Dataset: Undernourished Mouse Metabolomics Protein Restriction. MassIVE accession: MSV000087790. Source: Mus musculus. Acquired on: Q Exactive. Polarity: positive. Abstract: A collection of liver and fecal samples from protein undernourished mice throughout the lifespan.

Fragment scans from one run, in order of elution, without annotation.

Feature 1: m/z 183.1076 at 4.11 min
[56.9442,29], [67.0564,6], [72.9393,21],
[74.9550,5], [90.9503,6], [95.0884,25],
[97.9720,19], [109.1046,4], [110.0999,6],
[113.9672,100], [119.0894,7], [122.9660,3],
[123.0841,77], [125.0645,4], [131.9784,26],
[137.1004,7], [140.1114,9], [141.9630,18],
[147.0853,4], [155.1584,5], [159.9736,18],
[165.0958,5], [166.0916,18]

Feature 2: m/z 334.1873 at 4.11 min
[60.0465,4], [74.0987,5], [86.0991,77],
[108.9016,4], [109.0680,5], [111.0834,5],
[130.0690,30], [132.0481,11], [157.0810,19],
[158.0647,37], [159.0967,11], [175.0922,69],
[203.0882,26], [218.0162,4], [221.0989,100],
[253.1496,6], [272.1849,5], [316.1744,5],
[334.1874,8]

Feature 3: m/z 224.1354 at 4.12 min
[53.0404,3], [58.0671,13], [60.0828,7],
[79.0567,24], [91.0570,16], [93.0727,66],
[95.0520,4], [103.0571,2], [105.0482,2],
[113.9673,3], [119.0527,8], [121.0685,18],
[155.9799,3], [165.0597,38], [177.9618,2],
[200.9787,2], [224.1349,100]

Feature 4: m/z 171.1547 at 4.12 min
[55.0562,25], [69.0720,11], [72.0466,100],
[75.0006,4], [83.0879,35], [85.0675,4],
[86.0989,7], [89.0736,92], [89.9426,21],
[93.0726,10], [95.9526,3], [107.0888,7],
[107.9537,7], [111.0474,6], [111.0838,29],
[125.1001,17], [125.9644,5], [130.9705,19],
[148.9815,35], [153.0955,12], [156.0522,4],
[171.1545,95]

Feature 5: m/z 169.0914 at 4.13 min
[69.0356,8], [79.0565,12], [81.0723,51],
[85.0676,3], [99.0835,5], [109.0682,100],
[111.0474,40], [123.0842,40], [127.0791,17],
[151.0801,7], [169.0911,14]

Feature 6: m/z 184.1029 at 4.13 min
[80.0781,3], [96.0836,9], [110.0635,9],
[113.9675,4], [116.9757,9], [117.9834,9],
[122.1007,4], [124.0796,100], [138.0958,24],
[142.0537,4], [143.1659,4], [166.0908,21],
[184.1022,46]

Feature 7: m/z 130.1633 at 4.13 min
[57.0718,9], [71.9314,4], [72.9392,1],
[74.0258,10], [74.0985,11], [78.0010,2],
[84.0468,3], [84.0832,5], [85.0674,3],
[86.0988,2], [87.0067,13], [88.1147,45],
[89.9425,6], [90.9282,1], [96.0124,2],
[113.9670,2], [125.9646,2], [130.1630,100]

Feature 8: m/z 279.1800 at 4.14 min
[86.0990,55], [92.0522,5], [97.0677,3],
[98.0710,3], [103.0575,4], [108.0477,4],
[120.0844,100], [124.0909,8], [149.0279,35],
[156.0159,4], [166.0905,6], [173.0567,4],
[201.0524,13], [204.0504,8], [219.0633,20],
[279.1783,9]

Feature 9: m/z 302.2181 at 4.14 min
[69.0719,4], [75.0575,4], [86.0990,100],
[132.1058,17], [143.1223,81], [171.1178,27],
[241.1013,4], [256.1242,15]

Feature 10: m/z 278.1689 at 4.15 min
[55.0562,11], [57.0354,14], [59.0510,4],
[67.0564,4], [69.0719,16], [79.0565,7],
[81.0721,4], [85.0309,4], [97.0678,97],
[101.0629,14], [105.0733,4], [109.0681,11],
[111.0473,4], [115.0789,100], [117.0733,4],
[123.0843,11], [125.0636,21], [135.0484,3],
[143.0745,10], [165.0955,6], [169.0910,10],
[201.1179,3], [243.1301,11]

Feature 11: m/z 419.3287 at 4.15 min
[57.0719,56], [71.0877,100], [85.1038,56],
[86.0991,7], [114.1352,4], [123.1266,4],
[127.1521,10], [149.0279,90], [182.0223,4],
[203.1566,4], [259.3149,4]

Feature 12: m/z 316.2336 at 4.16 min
[81.0724,3], [86.0990,100], [132.1058,5],
[139.1153,3], [157.1384,37], [185.1342,24]

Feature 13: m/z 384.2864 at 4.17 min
[81.0723,21], [93.0726,13], [95.0884,17],
[105.0732,13], [107.0890,10], [109.1046,12],
[119.0889,10], [124.0795,12], [143.0896,18],
[145.1056,20], [157.1060,18], [159.1216,22],
[169.1072,10], [171.1220,15], [183.1221,11],
[187.1171,17], [197.1381,13], [213.1337,10],
[221.1400,9], [251.1866,17], [253.2024,82],
[271.2133,41], [277.2026,17], [289.2232,11],
[295.2141,100], [313.2253,58], [331.2356,41],
[349.2476,40]

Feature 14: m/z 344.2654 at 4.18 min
[69.0720,6], [72.0830,46], [86.0990,100],
[185.1704,43], [199.1865,4], [213.1664,27],
[245.1923,4]

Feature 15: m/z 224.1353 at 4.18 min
[58.0671,11], [60.0828,9], [79.0566,20],
[91.0570,16], [93.0727,62], [95.0519,4],
[103.0569,2], [105.0477,5], [113.9671,2],
[119.0528,6], [121.0686,20], [141.9633,3],
[155.9800,3], [159.9741,3], [165.0595,34],
[200.9787,2], [224.1348,100]

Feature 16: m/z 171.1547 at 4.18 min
[55.0562,41], [69.0721,20], [70.0687,4],
[71.9315,4], [72.0466,95], [79.0567,4],
[81.0726,5], [83.0881,51], [86.0989,4],
[89.0736,76], [89.9427,17], [93.0729,22],
[100.1150,6], [107.0894,17], [107.0959,5],
[107.9536,9], [111.0470,4], [111.0838,67],
[125.1000,38], [130.9707,19], [148.9815,30],
[153.0957,10], [171.1545,100]

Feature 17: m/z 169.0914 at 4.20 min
[69.0355,6], [79.0566,12], [81.0723,53],
[85.0675,3], [95.0879,4], [99.0833,5],
[109.0682,100], [111.0474,26], [123.0842,38],
[127.0793,9], [141.0954,4], [151.0794,5],
[169.0914,6]

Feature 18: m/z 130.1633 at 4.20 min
[57.0718,7], [67.0563,2], [71.9314,2],
[74.0259,12], [74.0987,12], [78.0012,2],
[84.0471,2], [84.0834,6], [85.0675,2],
[86.0987,2], [87.0067,10], [88.1147,44],
[89.9426,4], [107.9537,3], [113.9674,3],
[130.1631,100]

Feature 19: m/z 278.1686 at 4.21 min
[55.0562,10], [57.0354,20], [59.0511,6],
[69.0719,17], [79.0566,11], [81.0724,5],
[91.0573,4], [97.0677,100], [101.0628,10],
[109.0683,8], [111.0474,6], [115.0789,93],
[123.0842,13], [125.0634,23], [135.0481,4],
[143.0748,14], [143.1501,3], [157.0909,3],
[165.0958,9], [169.0909,9], [191.0919,3],
[272.3398,3]

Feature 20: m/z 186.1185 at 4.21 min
[55.0562,10], [69.0357,9], [83.0880,20],
[98.0996,3], [109.0682,7], [126.0952,100],
[186.1182,31]

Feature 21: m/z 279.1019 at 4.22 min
[55.0561,4], [57.0355,4], [57.0718,5],
[58.0670,5], [67.0562,4], [69.0718,4],
[81.0724,12], [95.0520,6], [95.0882,3],
[97.0679,16], [98.0712,5], [108.0475,6],
[115.0791,12], [116.0827,4], [123.1206,32],
[124.0907,6], [125.0635,4], [126.0672,3],
[140.0747,6], [149.0279,66], [173.0567,6],
[178.1283,4], [201.0524,24], [204.0499,8],
[206.1235,34], [219.0633,39], [238.1458,2],
[279.1015,100]

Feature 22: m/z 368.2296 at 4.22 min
[96.0838,3], [124.0796,19], [136.0799,23],
[164.0755,77], [182.0867,100], [253.2017,4],
[314.2292,3], [323.1709,6]

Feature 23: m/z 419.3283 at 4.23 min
[57.0719,58], [71.0878,100], [85.1038,55],
[121.0316,4], [127.1518,5], [149.0278,83],
[310.1707,4]

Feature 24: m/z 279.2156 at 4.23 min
[57.0718,5], [58.0671,9], [67.0563,7],
[81.0723,18], [92.0519,3], [95.0524,7],
[95.0884,8], [97.0678,6], [98.0711,3],
[108.0476,6], [116.0816,4], [121.0322,3],
[123.1205,57], [124.0904,5], [140.0753,15],
[149.0279,100], [156.0160,5], [171.0414,4],
[173.0570,8], [178.1280,6], [197.0729,3],
[201.0525,33], [204.0496,5], [206.1236,60],
[219.0634,43], [279.2150,99]

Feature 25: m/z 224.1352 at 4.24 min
[53.0406,2], [58.0671,11], [60.0828,8],
[79.0566,20], [91.0570,16], [93.0727,57],
[95.0520,4], [103.0574,3], [105.0480,4],
[113.9671,4], [119.0524,7], [121.0686,22],
[155.9792,3], [159.9742,3], [165.0596,33],
[200.9785,3], [224.1348,100]

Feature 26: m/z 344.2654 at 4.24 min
[69.0721,7], [72.0830,46], [86.0990,100],
[185.1705,45], [213.1663,35], [231.1778,3]

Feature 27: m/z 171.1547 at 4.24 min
[55.0562,39], [69.0720,19], [71.9316,5],
[72.0466,100], [72.9396,3], [79.0571,3],
[83.0879,49], [89.0736,78], [89.9427,19],
[93.0726,20], [107.0887,18], [107.9536,9],
[111.0476,5], [111.0839,57], [125.0999,44],
[130.9707,17], [141.9155,3], [148.9815,28],
[153.0955,8], [162.0650,3], [171.1543,89]

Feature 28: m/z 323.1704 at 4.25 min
[96.0836,6], [124.0796,32], [136.0799,51],
[164.0755,100], [182.0867,91]

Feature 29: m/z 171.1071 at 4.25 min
[55.0562,41], [69.0720,20], [71.9316,3],
[72.0466,100], [83.0880,44], [89.0736,83],
[89.9426,8], [91.0571,4], [93.0728,22],
[100.1152,4], [107.0886,18], [107.9545,4],
[111.0476,5], [111.0839,79], [125.1000,50],
[130.9704,6], [148.9817,10], [153.0956,11]

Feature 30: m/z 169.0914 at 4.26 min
[69.0354,4], [79.0566,12], [81.0723,51],
[109.0681,100], [111.0474,27], [123.0842,37],
[127.0792,9], [151.0802,5], [169.0912,6]
